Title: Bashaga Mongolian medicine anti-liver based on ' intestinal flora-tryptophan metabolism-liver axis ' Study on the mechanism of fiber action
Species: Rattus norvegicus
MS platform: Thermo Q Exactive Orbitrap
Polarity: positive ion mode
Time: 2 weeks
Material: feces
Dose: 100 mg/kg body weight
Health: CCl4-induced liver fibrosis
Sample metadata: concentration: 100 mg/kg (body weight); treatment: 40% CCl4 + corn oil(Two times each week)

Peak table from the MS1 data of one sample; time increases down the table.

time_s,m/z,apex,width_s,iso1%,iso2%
530,231.1743,2.0e5,9,-,-
532,383.2943,2.4e6,11,26,-
532,401.3048,1.1e6,7,-,-
532,590.4001,7.0e5,13,59,-
532,355.2993,5.2e5,9,-,-
534,351.2891,2.3e6,9,-,-
534,568.3868,1.5e6,9,51,-
534,177.1638,1.4e6,11,-,-
534,361.2733,1.1e6,7,-,-
534,247.1694,5.8e5,9,-,-
534,399.2714,5.4e5,9,-,-
534,570.8646,4.2e5,9,-,-
534,377.3201,2.4e5,9,-,-
534,415.2836,2.1e5,11,-,-
534,383.2222,2.1e5,18,-,-
534,195.1745,1.9e5,17,-,-
537,423.3255,2.6e6,11,36,-
537,546.3740,2.6e6,9,71,-
537,409.3309,2.4e6,11,32,-
537,410.3114,9.9e5,9,17,-
537,359.2578,7.9e5,9,-,-
537,398.2422,7.1e5,11,-,-
537,319.2246,6.0e5,11,-,-
537,548.8517,4.8e5,13,62,-
537,537.8607,3.5e5,9,-,-
537,251.1640,3.1e5,13,-,-
537,375.2521,3.1e5,13,-,-
537,382.4404,2.4e5,11,-,-
537,489.3571,2.3e5,102,-,-
537,377.2633,2.2e5,20,-,-
539,351.2526,1.0e6,9,-,-
539,526.8388,9.1e5,9,52,-
539,381.2610,7.9e5,13,-,-
539,401.2683,7.4e5,9,-,-
539,353.2663,5.8e5,9,-,-
539,515.8478,5.7e5,9,-,-
539,422.2414,4.9e5,9,-,-
539,433.3313,4.4e5,13,-,-
539,191.1065,3.3e5,17,-,-
539,151.0754,2.7e5,13,-,-
